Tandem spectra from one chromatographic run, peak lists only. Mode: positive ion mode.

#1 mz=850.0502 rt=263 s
181.083 4
299.935 4
348.977 5
359.944 5
431.943 7
451.953 6
452.941 4
543.951 4
675.978 8
676.988 7
808.001 100
809.011 11
810.010 6
850.045 60

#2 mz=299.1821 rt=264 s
156.083 14
191.179 22
239.237 6
240.033 20
246.155 12
257.244 100
259.104 11
265.242 14
275.261 10
297.103 15
299.182 65

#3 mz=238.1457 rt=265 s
95.087 34
178.116 27
179.125 13
221.199 13
230.145 24
238.142 100

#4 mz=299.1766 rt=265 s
81.075 37
107.083 29
124.049 30
133.066 28
222.985 23
226.966 23
245.229 28
253.108 21
257.249 100
258.252 34
259.845 32
263.199 29
275.263 33
283.159 34

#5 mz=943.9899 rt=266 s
175.115 14
205.088 8
289.100 8
289.149 7
320.091 10
340.188 8
391.140 7
455.250 7
562.217 10
581.345 11
659.044 8
892.581 8
906.288 9
943.990 100

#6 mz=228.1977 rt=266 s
85.097 11
120.076 16
129.072 13
141.094 10
164.982 9
175.151 27
185.211 10
189.107 13
193.150 12
209.156 23
211.140 20
212.170 19
216.120 10
228.195 100

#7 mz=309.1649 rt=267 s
91.052 15
156.079 16
165.086 12
229.090 13
245.055 12
265.257 17
268.054 9
273.144 11
291.193 9
293.211 12
307.156 14
307.189 9
307.246 17
309.167 100

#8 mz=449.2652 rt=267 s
95.093 90
137.104 89
156.077 65
167.107 59
171.057 66
213.055 67
217.193 75
233.059 69
261.215 65
400.240 59
425.036 59
430.302 70
431.251 100
447.274 91

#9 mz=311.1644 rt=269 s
95.087 14
97.993 11
112.113 18
169.115 14
178.127 13
191.089 13
219.210 19
252.249 17
275.201 19
275.233 13
277.147 16
293.210 17
295.225 24
311.168 100

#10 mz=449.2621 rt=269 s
99.082 8
110.072 8
139.105 8
173.073 8
175.116 11
179.101 8
203.929 8
228.129 8
233.104 7
273.157 8
319.224 8
431.250 14
447.229 16
449.264 100

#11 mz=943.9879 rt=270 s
169.089 9
232.081 9
270.164 13
311.184 8
339.242 7
340.093 9
389.243 7
408.175 7
435.222 7
473.219 8
488.127 7
517.327 9
565.251 8
943.992 100

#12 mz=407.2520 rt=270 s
128.080 3
139.053 15
141.048 3
141.091 3
149.101 3
187.050 3
199.039 4
251.134 3
265.166 3
277.141 3
321.163 3
354.207 3
399.163 3
407.254 100

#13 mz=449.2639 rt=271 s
95.092 22
109.097 14
165.084 12
174.086 16
193.118 13
235.220 10
247.129 11
291.218 12
299.115 12
391.266 13
411.241 12
447.216 12
447.269 14
449.261 100

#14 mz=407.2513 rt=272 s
93.065 18
139.052 11
159.071 14
181.117 9
193.120 13
306.949 14
340.213 12
345.071 10
352.243 16
362.239 8
389.240 9
391.245 9
405.223 12
407.252 100

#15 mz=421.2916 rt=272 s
111.073 7
121.041 7
125.070 8
193.078 12
243.084 7
313.200 9
336.211 11
341.208 9
348.233 9
348.274 9
401.268 7
403.278 12
419.258 20
421.291 100

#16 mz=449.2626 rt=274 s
99.082 9
129.089 9
173.034 10
193.119 9
194.006 9
198.018 15
201.161 9
240.235 10
301.178 14
345.201 9
377.190 9
431.262 21
447.245 22
449.261 100

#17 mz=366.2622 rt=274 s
123.044 23
149.096 18
162.090 21
170.085 23
207.094 23
230.190 28
262.175 19
290.966 16
319.154 18
325.101 24
348.255 72
349.260 18
364.245 15
366.266 100

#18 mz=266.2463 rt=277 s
94.062 4
95.086 4
120.887 1
167.101 3
190.160 5
222.230 4
236.235 4
248.242 6
249.214 2
264.228 4
266.249 100

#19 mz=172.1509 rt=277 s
114.096 20
128.105 100
129.109 19
131.928 17
137.092 9
140.110 5
142.124 29
143.115 18
154.117 11
156.138 16
161.130 4
168.134 18
170.146 16

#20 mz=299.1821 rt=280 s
119.080 24
129.072 34
221.228 23
223.173 43
239.231 20
240.243 36
255.127 22
257.248 38
258.258 88
259.039 28
260.261 20
263.241 37
276.265 24
299.186 100

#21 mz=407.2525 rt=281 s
113.059 9
114.064 13
121.104 9
139.051 19
140.058 11
150.135 11
163.116 12
214.079 10
277.157 12
291.159 10
390.249 10
405.265 10
405.311 8
407.255 100

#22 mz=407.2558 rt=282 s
95.088 6
105.055 5
121.039 10
127.074 7
139.053 9
140.052 6
215.127 8
252.197 6
293.133 5
325.212 5
326.094 5
342.204 5
405.249 11
407.252 100

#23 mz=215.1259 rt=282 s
105.055 100
199.096 6
199.130 12

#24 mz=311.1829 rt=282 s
99.114 22
187.113 6
193.129 21
211.179 26
226.172 31
235.238 25
237.155 18
249.134 17
249.149 20
251.130 19
251.163 13
271.258 33
275.172 17
311.186 100

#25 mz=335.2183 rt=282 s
113.051 9
135.079 6
149.126 9
165.092 10
191.149 13
227.065 7
237.110 6
265.873 6
285.293 9
317.200 6
332.214 7
333.198 9
333.282 7
335.215 100

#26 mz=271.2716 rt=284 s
97.099 46
137.127 41
178.097 40
183.172 33
207.101 28
211.202 46
213.139 24
219.202 35
228.065 22
240.235 100
241.229 26
243.232 37
253.171 24
254.209 63

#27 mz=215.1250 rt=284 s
105.056 100
161.132 29
215.123 10

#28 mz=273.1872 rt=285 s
117.053 13
124.121 14
151.115 10
188.187 10
199.167 4
238.186 13
240.233 36
245.190 13
255.258 11
259.181 14
271.277 11
273.187 100

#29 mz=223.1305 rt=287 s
109.103 81
121.111 64
147.079 49
163.043 72
183.108 100
187.145 67

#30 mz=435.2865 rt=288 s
105.072 8
111.078 7
121.055 6
135.116 8
139.048 23
140.052 7
148.060 8
149.108 8
199.108 8
247.119 7
396.246 8
416.297 7
433.274 21
435.286 100

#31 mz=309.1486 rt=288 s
123.040 15
139.035 13
151.075 16
153.088 28
162.020 13
173.094 13
188.075 13
199.092 12
235.075 30
249.119 13
254.228 15
277.119 16
292.209 31
309.151 100

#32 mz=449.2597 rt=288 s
95.090 14
121.033 8
204.110 8
206.160 12
223.147 8
226.021 7
279.134 9
290.215 9
311.188 8
364.291 8
430.320 16
431.254 30
432.253 20
449.264 100

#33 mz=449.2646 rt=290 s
109.103 14
121.040 30
177.115 15
198.080 13
275.116 15
278.157 12
326.248 11
329.257 14
414.297 19
415.172 16
430.318 33
431.267 22
447.301 14
449.263 100

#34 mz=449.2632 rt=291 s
111.079 12
166.050 13
175.074 10
192.084 15
225.121 10
228.128 11
247.074 9
294.159 9
429.251 9
430.323 12
431.247 23
431.302 14
447.264 16
449.262 100

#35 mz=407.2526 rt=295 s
93.071 7
101.059 6
121.041 31
161.060 7
171.134 13
207.108 9
219.055 7
248.242 6
263.080 7
281.151 6
334.067 7
341.191 7
389.248 28
407.256 100

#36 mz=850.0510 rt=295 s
175.989 8
256.960 7
320.918 6
359.946 9
391.935 7
460.982 7
563.970 12
583.967 6
655.980 6
675.994 6
695.983 6
808.002 100
809.001 18
850.043 36

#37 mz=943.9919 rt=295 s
177.073 12
193.078 10
235.139 11
248.911 11
253.043 12
316.287 34
324.237 11
326.272 12
429.275 10
522.197 9
611.329 11
813.435 10
941.570 12
943.997 100

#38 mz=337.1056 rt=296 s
111.081 19
121.039 15
178.083 23
215.140 13
219.094 14
279.124 21
293.187 18
312.192 15
321.250 15
335.178 64
335.211 30
335.256 17
335.304 26
337.109 100

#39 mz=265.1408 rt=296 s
91.054 19
241.092 22
242.119 9
247.240 21
263.158 13
265.139 100

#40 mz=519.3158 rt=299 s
193.114 3
197.184 3
199.142 2
251.119 4
269.007 2
279.240 2
293.170 2
345.210 2
375.196 4
385.232 3
443.261 3
517.291 4
517.336 3
519.317 100

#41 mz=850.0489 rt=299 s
173.991 6
180.106 6
275.076 7
299.922 9
317.942 6
319.931 6
471.957 10
569.995 6
583.967 6
655.957 6
675.973 8
807.994 100
808.996 15
850.047 53

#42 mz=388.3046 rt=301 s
109.101 17
125.090 19
132.062 26
151.073 17
229.086 19
229.138 16
251.203 14
306.096 14
323.287 17
370.213 19
370.260 18
370.290 23
372.221 15
388.303 100

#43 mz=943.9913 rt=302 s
165.134 16
207.073 19
239.092 12
245.008 15
290.079 14
290.873 14
304.273 14
409.260 12
515.226 12
653.143 12
673.175 13
674.229 13
941.330 13
943.981 100

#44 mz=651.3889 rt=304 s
133.069 30
153.100 26
179.103 24
283.088 25
286.281 24
304.290 100
319.214 26
338.113 26
370.207 24
445.197 27
590.401 23
592.367 23
649.328 27
649.372 25

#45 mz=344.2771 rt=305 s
117.052 18
164.021 6
183.171 9
228.202 9
240.236 17
241.244 8
249.156 8
283.275 10
285.224 12
308.264 9
318.927 6
325.236 7
328.082 5
344.282 100

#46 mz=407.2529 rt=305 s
121.039 15
173.044 4
235.104 4
237.108 4
329.078 6
345.111 7
369.155 3
373.103 11
374.104 5
389.242 11
390.242 8
405.131 4
405.200 4
407.251 100

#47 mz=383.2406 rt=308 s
104.072 1
109.095 1
225.106 1
271.163 1
298.203 1
316.194 1
319.140 1
319.193 1
320.255 1
359.197 1
367.235 2
372.236 1
381.261 17
383.240 100

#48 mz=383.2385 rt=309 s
149.096 1
213.108 1
214.135 1
222.143 1
296.198 1
297.144 1
310.200 1
322.294 1
323.253 1
338.306 1
361.187 1
381.192 1
381.259 14
383.240 100

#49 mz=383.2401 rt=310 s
165.084 3
177.128 2
224.136 2
244.191 3
293.209 2
325.291 3
339.310 2
340.296 3
347.249 2
364.217 3
368.230 2
368.290 4
381.259 19
383.238 100

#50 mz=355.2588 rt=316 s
129.068 94
130.051 62
147.077 44
183.098 17
183.181 23
187.137 14
201.115 15
209.193 12
226.214 32
238.178 13
259.208 15
277.224 19
353.224 12
355.263 100

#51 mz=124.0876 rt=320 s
123.967 47
124.088 100

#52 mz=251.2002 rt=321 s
95.085 28
105.079 10
115.078 16
123.117 11
149.092 10
153.091 11
155.105 10
167.100 12
172.116 11
181.115 18
189.163 17
215.177 21
233.182 17
251.202 100

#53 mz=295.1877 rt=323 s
95.045 47
95.085 46
107.088 100
135.115 43
161.130 55
177.159 45
195.156 42
219.204 45
225.176 35
233.153 58
241.163 39
277.208 99
278.214 34
293.208 39

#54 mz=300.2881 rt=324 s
81.071 12
91.057 18
105.067 15
109.099 12
115.075 13
129.096 15
165.130 16
183.175 50
193.178 14
264.272 13
268.266 22
283.203 13
283.280 13
300.285 100

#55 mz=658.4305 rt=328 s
211.139 3
278.283 5
308.297 24
309.297 8
323.210 3
326.304 12
327.310 5
338.104 3
339.107 6
339.224 5
344.315 100
345.321 40
446.303 4
606.321 4

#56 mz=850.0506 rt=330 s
226.995 4
247.926 4
248.919 8
299.919 4
319.931 4
451.952 6
471.962 5
501.005 5
563.963 5
675.973 16
807.999 100
808.996 20
810.024 4
850.046 49

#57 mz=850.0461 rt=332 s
85.030 3
321.137 4
329.987 4
373.214 4
399.011 4
400.236 5
410.122 4
543.979 4
563.968 5
583.978 7
675.985 10
808.006 100
808.996 12
850.045 30

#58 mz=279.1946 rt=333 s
100.075 40
108.086 27
109.106 20
121.098 50
123.116 32
143.114 28
151.074 42
155.114 23
166.085 27
175.150 40
179.179 24
262.175 23
263.256 20
279.198 100

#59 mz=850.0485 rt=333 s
245.931 8
248.910 6
282.279 11
300.292 5
320.932 5
333.321 6
437.186 10
471.949 10
563.950 5
675.973 9
807.992 100
809.009 13
810.020 9
850.043 51

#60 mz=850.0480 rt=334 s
223.059 5
250.916 4
299.927 12
300.289 8
313.174 5
314.295 5
431.956 5
448.208 4
563.970 6
655.974 5
675.966 10
807.995 100
809.007 16
850.048 34

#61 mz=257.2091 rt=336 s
117.098 14
126.102 19
133.082 21
137.088 14
137.134 16
140.115 17
147.061 17
158.121 28
165.135 27
171.177 24
183.142 24
196.156 13
221.186 14
239.202 100

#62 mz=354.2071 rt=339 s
97.100 10
163.061 10
163.110 9
169.189 11
182.089 10
214.033 9
218.147 12
236.130 10
284.254 9
313.183 77
314.192 22
331.190 100
332.194 36
337.252 9

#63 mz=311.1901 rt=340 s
85.101 17
99.121 26
110.071 9
147.112 10
166.098 10
167.126 10
171.019 12
193.122 11
250.216 12
265.208 9
293.207 100
294.209 9
295.221 9
309.201 9

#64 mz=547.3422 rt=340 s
96.050 4
110.071 3
159.077 4
200.180 4
238.086 4
247.163 3
261.960 3
340.136 3
345.203 3
387.254 4
444.140 3
454.941 3
545.367 5
547.344 100

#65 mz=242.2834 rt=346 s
109.100 100
110.109 67
168.103 40
172.139 86

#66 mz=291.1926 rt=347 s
193.127 10
211.168 3
240.128 7
243.221 10
255.229 7
257.207 5
267.106 9
291.191 100

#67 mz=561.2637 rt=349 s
101.068 4
107.085 5
211.172 6
219.104 5
251.238 5
291.156 4
291.192 12
293.211 11
294.206 7
412.226 4
441.321 12
442.322 5
559.327 12
561.266 100

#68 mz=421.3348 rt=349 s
106.053 6
110.070 12
126.055 9
150.097 5
156.079 6
160.121 5
184.073 5
237.108 5
318.277 20
320.289 5
363.331 22
419.240 6
419.335 5
421.337 100

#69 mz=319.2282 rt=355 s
87.047 3
97.100 5
109.102 3
147.116 5
151.098 18
175.105 3
245.195 9
255.172 5
257.227 4
273.190 100
274.193 13
275.195 4
317.330 6
319.231 61

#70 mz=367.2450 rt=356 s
107.049 5
111.116 4
171.010 5
185.024 5
301.215 4
307.147 4
311.234 4
327.199 32
340.214 4
345.208 71
350.272 4
365.231 13
365.263 8
367.247 100

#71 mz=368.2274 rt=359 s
167.100 11
199.042 17
210.109 8
211.191 7
223.073 9
245.094 8
285.141 9
303.163 13
327.198 100
328.200 30
345.212 27
346.219 12
351.139 10
366.125 8

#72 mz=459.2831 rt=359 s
99.083 16
133.089 17
171.130 22
195.117 23
233.193 17
236.149 21
265.146 17
363.306 100
364.319 21
370.167 23
372.152 17
380.337 31
456.372 21
459.283 97

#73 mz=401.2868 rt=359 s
95.087 6
97.025 11
130.049 8
151.092 9
163.074 11
213.160 6
222.147 6
231.144 7
296.295 59
297.298 26
319.277 10
399.285 8
399.354 20
401.291 100

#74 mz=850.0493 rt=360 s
245.934 4
246.922 3
299.943 3
385.299 5
471.953 3
543.964 3
563.978 5
583.969 2
655.970 3
675.990 9
808.004 100
809.013 17
810.013 5
850.052 28

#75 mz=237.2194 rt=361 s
83.081 13
109.097 11
121.097 13
121.904 3
150.133 7
219.211 27
237.223 100

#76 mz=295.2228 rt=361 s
85.027 12
95.086 16
133.103 23
153.094 15
163.118 15
178.132 13
209.153 13
233.234 16
237.219 24
243.210 13
261.223 14
277.211 14
279.233 12
295.221 100

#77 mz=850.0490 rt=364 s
219.211 13
236.959 6
237.225 11
238.224 7
255.231 84
256.239 13
272.263 8
531.252 10
655.969 8
675.984 18
693.981 9
808.008 100
809.004 16
850.044 36

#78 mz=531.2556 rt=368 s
111.121 4
165.130 5
221.138 5
222.140 5
233.085 4
241.064 5
265.178 6
301.276 7
330.209 5
411.317 6
451.362 77
452.362 6
529.336 6
531.256 100

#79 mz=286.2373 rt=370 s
76.040 100
95.084 32
141.132 36
161.135 33
185.155 26
211.170 35
211.212 44
230.252 24
231.204 28
232.214 25
267.198 36
268.264 26
284.323 85
286.239 54

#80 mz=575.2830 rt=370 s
124.054 2
191.172 1
208.126 1
211.071 1
239.090 2
243.118 2
253.107 1
261.151 2
455.336 5
456.326 3
495.386 4
496.387 1
573.303 1
575.279 100

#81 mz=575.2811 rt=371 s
89.063 2
133.087 3
177.109 2
227.196 1
239.085 2
293.208 2
301.284 2
307.221 3
455.333 8
456.345 1
495.388 14
496.394 2
573.422 2
575.281 100

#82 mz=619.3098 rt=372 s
177.113 1
239.087 1
265.100 2
310.314 1
319.231 1
321.250 1
349.184 1
349.243 1
499.363 12
500.360 2
539.355 3
539.413 3
617.391 1
619.312 100

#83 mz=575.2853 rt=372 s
239.085 5
241.141 3
257.244 3
293.207 12
303.217 3
305.215 4
307.226 23
317.214 3
455.332 5
456.340 7
495.386 16
496.397 9
573.353 4
575.286 100

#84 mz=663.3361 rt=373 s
293.209 1
309.127 1
365.133 1
367.243 3
377.222 1
379.190 1
393.262 1
394.263 1
395.183 2
455.333 1
543.384 13
544.392 2
583.369 1
663.334 100

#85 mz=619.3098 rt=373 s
237.070 2
239.084 2
319.224 2
320.234 1
321.249 1
323.215 1
349.236 2
495.344 1
499.363 10
500.368 3
539.358 1
539.412 4
540.417 2
619.311 100

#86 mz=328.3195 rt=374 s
88.041 7
96.077 9
117.052 47
121.100 8
137.141 7
195.137 10
235.198 9
240.117 8
275.148 7
280.305 9
294.287 9
310.311 100
311.311 30
328.315 52

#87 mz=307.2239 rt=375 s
81.070 4
87.044 6
153.158 4
161.141 4
178.965 4
187.106 3
191.064 3
269.089 3
277.220 3
302.711 3
303.191 3
305.152 3
305.208 4
307.222 100

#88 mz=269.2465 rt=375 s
85.066 85
135.112 50
143.106 67
149.137 50
153.129 69
157.117 63
171.140 50
171.179 87
205.201 60
235.204 57
237.184 46
241.089 42
251.238 100
252.238 42

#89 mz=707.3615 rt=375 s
87.042 1
309.128 1
319.219 1
363.241 1
407.273 1
413.193 3
587.413 11
588.406 5
589.429 1
605.424 2
627.466 3
628.461 2
705.426 1
707.360 100

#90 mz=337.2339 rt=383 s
95.047 2
109.102 1
125.096 2
165.090 3
191.146 2
210.029 2
210.194 2
263.195 1
291.182 1
319.138 1
319.280 2
335.229 3
335.328 2
337.232 100

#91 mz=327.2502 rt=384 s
95.047 33
97.062 30
99.079 24
113.092 29
125.134 25
196.128 36
215.170 30
217.190 100
235.198 52
269.279 28
310.311 34
312.333 28
325.277 36
325.333 40

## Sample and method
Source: Homo sapiens
Instrument: maXis
Preparation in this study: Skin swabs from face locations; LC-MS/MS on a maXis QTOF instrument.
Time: day 14, 4 hours after use
Material: facial skin swab
Treatment: Colgate facial cleanser
Study: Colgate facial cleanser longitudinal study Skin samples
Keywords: Facial cleanser, skin, temporal
Accession: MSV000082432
